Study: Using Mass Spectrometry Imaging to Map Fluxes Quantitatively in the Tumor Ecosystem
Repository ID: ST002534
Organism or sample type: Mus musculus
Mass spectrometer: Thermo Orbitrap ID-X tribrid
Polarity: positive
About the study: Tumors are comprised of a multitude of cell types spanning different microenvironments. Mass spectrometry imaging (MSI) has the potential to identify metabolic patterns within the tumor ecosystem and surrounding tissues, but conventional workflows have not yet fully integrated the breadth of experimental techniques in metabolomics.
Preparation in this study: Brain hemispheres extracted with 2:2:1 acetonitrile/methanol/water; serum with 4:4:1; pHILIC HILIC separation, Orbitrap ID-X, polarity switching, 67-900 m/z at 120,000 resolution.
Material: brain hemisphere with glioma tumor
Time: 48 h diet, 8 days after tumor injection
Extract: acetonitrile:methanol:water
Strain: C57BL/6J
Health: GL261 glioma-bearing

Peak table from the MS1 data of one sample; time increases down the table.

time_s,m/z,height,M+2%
124,195.138,2.6e3,-
126,162.076,1.3e4,-
126,112.050,8.4e3,-
126,319.284,5.2e3,-
126,420.332,3.9e3,-
126,152.057,3.5e3,-
126,175.108,3.5e3,-
126,103.131,2.9e3,-
126,336.310,2.8e3,-
126,127.050,2.5e3,-
128,105.045,5.9e4,-
128,488.358,1.7e4,-
128,532.385,1.5e4,-
128,144.066,1.0e4,-
128,89.060,9.3e3,-
128,193.143,7.7e3,-
128,132.102,7.6e3,-
128,512.416,7.2e3,-
128,246.163,7.0e3,-
128,556.442,6.9e3,-
128,205.118,6.0e3,-
128,86.096,5.9e3,-
128,90.055,5.8e3,-
128,113.071,4.9e3,-
128,188.037,4.8e3,-
128,247.167,4.4e3,-
128,187.096,4.0e3,-
128,108.068,4.0e3,-
128,452.394,3.3e3,-
128,149.060,3.2e3,-
128,738.168,2.9e3,-
128,189.087,2.9e3,-
128,406.044,2.5e3,-
130,104.071,4.4e4,-
130,114.055,1.7e4,-
130,444.332,1.5e4,-
130,576.411,1.3e4,-
130,113.035,1.2e4,-
130,118.086,1.1e4,-
130,283.129,1.0e4,-
130,739.176,8.9e3,-
130,620.437,8.1e3,-
130,371.316,7.8e3,-
130,124.059,7.4e3,-
130,664.463,6.3e3,-
130,180.033,4.5e3,-
130,163.075,4.3e3,-
130,219.174,4.2e3,-
130,140.082,3.4e3,-
130,153.091,3.0e3,-
130,616.461,2.6e3,-
132,212.092,5.9e4,-
132,91.028,4.0e4,-
132,400.306,1.0e4,-
132,219.080,9.9e3,-
132,468.390,8.6e3,-
132,118.122,6.4e3,-
132,194.082,4.5e3,-
132,363.311,4.5e3,-
132,600.468,4.0e3,-
132,365.207,3.8e3,-
132,203.139,3.2e3,-
132,296.258,3.2e3,-
133,112.051,1.5e4,-
133,232.150,1.4e4,-
133,132.066,8.8e3,-
133,141.066,8.7e3,-
133,380.337,6.5e3,-
133,244.191,6.0e3,-
133,86.096,5.1e3,-
133,356.279,4.1e3,-
133,318.279,3.9e3,-
133,513.419,3.8e3,-
133,725.531,3.3e3,-
133,449.360,2.9e3,-
133,667.589,2.5e3,-
133,158.081,2.3e3,-
135,114.055,1.5e4,-
135,103.075,6.3e3,-
135,87.044,4.5e3,-
135,618.182,3.1e3,-
135,233.915,2.9e3,-
135,227.183,2.7e3,-
135,111.092,2.6e3,-
137,424.363,7.4e3,-
137,280.154,6.0e3,-
137,163.075,4.8e3,-
137,139.123,2.8e3,-
139,121.966,8.8e3,-
139,154.061,6.4e3,-
139,141.113,6.1e3,-
139,118.123,6.0e3,-
139,116.037,4.8e3,-
139,474.893,2.9e3,-
139,383.279,2.4e3,-
139,77.026,2.3e3,-
141,151.061,1.7e4,-
141,106.053,1.6e4,-
141,132.056,1.3e4,-
141,133.063,1.1e4,-
141,83.060,7.4e3,-
141,118.065,6.6e3,-
141,146.027,6.4e3,-
141,571.432,5.9e3,-
141,189.039,5.5e3,-
141,489.362,5.4e3,-
141,451.927,4.9e3,-
141,113.107,4.6e3,-
141,97.028,4.5e3,-
141,166.086,4.1e3,-
141,120.065,3.4e3,-
141,183.076,3.3e3,-
141,536.165,3.2e3,-
141,496.421,2.8e3,-
141,665.466,2.6e3,-
143,141.066,4.7e4,-
143,244.154,1.6e4,-
143,95.060,1.4e4,-
143,118.086,9.4e3,-
143,74.096,7.1e3,-
143,152.070,5.2e3,-
143,547.915,5.0e3,-
143,80.037,4.5e3,-
143,255.145,4.3e3,-
143,391.961,4.2e3,-
143,246.145,4.1e3,-
143,214.253,4.1e3,-
143,72.081,3.8e3,-
143,241.093,3.7e3,-
143,373.950,3.4e3,-
143,708.489,3.2e3,-
143,206.066,3.1e3,-
145,104.071,4.1e4,-
145,138.091,2.1e4,-
145,226.180,1.4e4,-
145,469.938,1.1e4,-
145,240.102,9.9e3,-
145,100.076,8.3e3,-
145,116.071,6.3e3,-
145,88.076,5.2e3,-
145,108.068,4.9e3,-
145,180.088,4.9e3,-
145,344.228,4.5e3,-
145,203.055,4.3e3,-
145,129.102,4.0e3,-
145,476.306,3.3e3,-
147,90.091,1.3e4,-
147,312.130,9.4e3,-
147,83.060,8.6e3,-
147,131.118,8.0e3,-
147,85.028,6.5e3,-
147,118.065,6.5e3,-
147,86.060,6.4e3,-
147,80.024,5.6e3,-
147,388.254,5.2e3,-
147,179.048,4.9e3,-
147,163.133,4.1e3,-
147,468.941,3.8e3,-
147,651.889,3.1e3,-
147,102.055,2.7e3,-
147,169.086,2.3e3,-
149,361.139,3.0e4,-
149,377.145,9.6e3,-
149,123.080,7.3e3,-
149,188.070,4.8e3,-
149,173.080,4.4e3,-
149,279.079,4.2e3,-
149,283.175,3.9e3,-
151,201.036,1.9e4,-
151,136.059,1.9e4,-
151,195.123,7.7e3,-
151,99.055,5.8e3,-
151,106.048,4.5e3,-
151,152.082,3.1e3,-
151,520.332,2.4e3,-
153,80.049,3.8e4,-
153,232.149,3.5e4,23
153,232.147,1.5e4,-
153,139.050,1.3e4,-
153,119.035,9.8e3,-
153,103.075,8.9e3,-
153,239.149,7.6e3,-
153,72.081,5.2e3,-
153,104.107,4.7e3,-
153,529.904,3.4e3,-
153,172.097,3.1e3,-
155,67.025,2.6e4,-
155,132.056,1.4e4,-
155,223.021,1.4e4,-
155,116.143,1.2e4,-
155,121.966,1.0e4,-
155,89.060,8.2e3,-
155,173.081,6.2e3,-
155,257.113,5.4e3,-
155,124.087,3.3e3,-
156,79.041,5.3e4,-
156,122.095,2.6e4,-
156,155.032,1.1e4,-
156,268.126,3.6e3,-
158,479.192,4.0e4,-
158,183.029,1.5e4,-
158,145.134,1.1e4,-
158,95.060,9.0e3,-
158,461.181,6.2e3,-
158,432.280,5.3e3,-
158,67.276,4.7e3,-
158,160.133,4.5e3,-
158,573.912,3.9e3,-
158,84.044,3.6e3,-
158,330.025,3.4e3,-
158,136.075,3.3e3,-
160,119.035,2.9e4,-
160,112.050,2.2e4,-
160,372.078,1.9e4,-
160,146.980,1.7e4,-
160,133.063,1.4e4,-
160,121.086,1.1e4,-
160,528.032,7.6e3,-
160,168.069,6.5e3,-
160,468.065,6.4e3,-
160,371.081,6.4e3,-
160,108.068,6.3e3,-
160,86.060,5.1e3,-
160,453.343,4.8e3,-
160,449.058,4.8e3,-
160,86.096,3.7e3,-
160,103.131,3.5e3,-
160,77.013,3.5e3,-
160,179.118,3.1e3,-
162,268.095,5.7e4,21
162,137.059,3.1e4,-
162,450.055,2.3e4,-
162,268.090,1.6e4,-
162,114.091,1.4e4,-
162,203.086,1.4e4,-
162,151.096,8.2e3,-
162,116.037,7.2e3,-
162,346.081,6.3e3,-
162,132.138,5.0e3,-
162,162.022,4.8e3,-
162,93.034,4.3e3,-
162,651.889,3.7e3,-
162,152.107,3.7e3,-
164,359.104,1.3e4,-
164,118.086,1.0e4,-
164,258.108,7.1e3,-
164,835.604,4.0e3,-
164,180.102,2.9e3,-
164,84.081,2.6e3,-
166,173.478,2.6e4,-
166,115.069,1.6e4,-
166,227.175,1.2e4,-
166,83.060,9.6e3,-
166,123.080,8.6e3,-
166,90.021,8.0e3,-
166,99.055,5.3e3,-
166,753.562,5.2e3,-
166,571.431,4.2e3,-
166,215.139,4.0e3,-
166,210.133,3.6e3,-
166,228.123,2.5e3,-
168,81.044,3.3e4,-
168,121.966,8.5e3,-
168,230.139,6.0e3,-
168,790.622,3.3e3,-
168,740.523,2.9e3,-
168,739.176,2.8e3,-
168,136.112,2.3e3,-
170,212.092,3.6e4,-
170,106.053,1.4e4,-
170,115.063,1.3e4,-
170,145.134,1.2e4,-
170,123.100,9.0e3,-
170,100.076,8.0e3,-
170,118.123,7.6e3,-
170,118.065,7.2e3,-
170,74.096,6.8e3,-
170,360.362,6.3e3,-
170,171.149,5.9e3,-
170,88.076,5.0e3,-
170,227.125,4.7e3,-
170,123.964,4.6e3,-
170,751.546,4.6e3,-
170,113.060,4.3e3,-
170,126.091,4.2e3,-
170,126.055,3.3e3,-
170,540.437,2.8e3,-
170,131.048,2.8e3,-
170,298.097,2.7e3,-
170,169.086,2.6e3,-
170,718.538,2.5e3,-
170,111.080,2.3e3,-
172,325.154,7.9e3,-
172,89.060,7.5e3,-
172,210.134,7.3e3,-
172,95.060,6.3e3,-
172,151.061,5.7e3,-
172,136.048,5.6e3,-
172,86.096,4.2e3,-
172,536.165,3.7e3,-
172,809.588,3.4e3,-
172,106.040,2.6e3,-
172,151.086,2.5e3,-
174,130.050,1.6e4,-
174,190.107,1.2e4,-
174,126.066,9.8e3,-
174,93.045,9.6e3,-
174,158.154,9.3e3,-
174,206.139,8.0e3,-
174,111.055,6.3e3,-
174,199.180,6.1e3,-
174,451.927,6.0e3,-
174,131.118,5.6e3,-
174,750.543,3.7e3,-
174,239.103,3.4e3,-
174,97.065,3.0e3,-
174,192.138,3.0e3,-
174,261.121,2.5e3,-
174,279.093,2.4e3,-
174,159.113,2.3e3,-
174,204.088,2.2e3,-
175,218.134,1.1e4,-
175,103.075,8.7e3,-
175,74.060,7.0e3,-
175,277.184,6.6e3,-
175,80.024,5.0e3,-
175,158.117,4.6e3,-
175,75.010,4.6e3,-
175,125.071,4.1e3,-
175,706.538,3.3e3,-
175,794.561,3.0e3,-
177,745.220,1.2e4,14
177,188.070,4.9e3,-
177,366.152,2.3e3,-
179,148.097,5.8e3,-
179,132.066,2.7e3,-
179,221.119,2.4e3,-
181,137.044,2.7e4,-
181,114.091,1.2e4,-
181,90.021,7.5e3,-
181,158.154,7.0e3,-
181,276.175,3.3e3,-
181,193.133,3.1e3,-
181,256.118,2.3e3,-
183,276.181,4.8e4,-
183,146.980,2.5e4,-
183,116.143,1.2e4,-
183,166.086,9.7e3,-
183,121.966,8.4e3,-
183,113.034,6.4e3,-
183,118.123,5.7e3,-
183,172.116,5.4e3,-
183,88.076,3.6e3,-
183,257.149,3.6e3,-
183,365.207,3.5e3,-
183,101.060,2.6e3,-
185,80.049,4.0e4,-
185,330.060,2.3e4,-
185,158.117,1.3e4,-
185,166.070,1.2e4,-
185,133.063,1.1e4,-
185,83.060,1.0e4,-
185,93.045,9.6e3,-
185,145.134,9.0e3,-
185,189.087,8.8e3,-
185,150.112,8.7e3,-
185,84.044,7.5e3,-
185,103.075,6.9e3,-
185,123.080,6.2e3,-
185,274.165,5.5e3,-
185,170.117,4.8e3,-
185,275.075,4.4e3,-
185,206.154,4.2e3,-
185,72.081,4.2e3,-
185,338.341,3.2e3,-
185,213.073,3.2e3,-
185,189.073,2.9e3,-
185,529.905,2.8e3,-
187,218.135,4.9e4,-
187,130.050,2.5e4,-
187,190.107,1.6e4,-
187,74.060,1.5e4,-
187,228.098,1.4e4,-
187,271.092,1.3e4,-
187,119.035,1.1e4,-
187,118.086,8.2e3,-
187,110.034,7.4e3,-
187,95.060,7.2e3,-
187,80.045,7.0e3,-
187,86.060,6.9e3,-
187,152.056,6.8e3,-
187,146.027,6.4e3,-
187,116.071,6.3e3,-
187,269.124,6.2e3,-
187,111.055,6.1e3,-
187,812.609,5.7e3,-
187,193.143,5.6e3,-
187,400.244,5.6e3,-
187,128.071,5.6e3,-
187,195.123,5.3e3,-
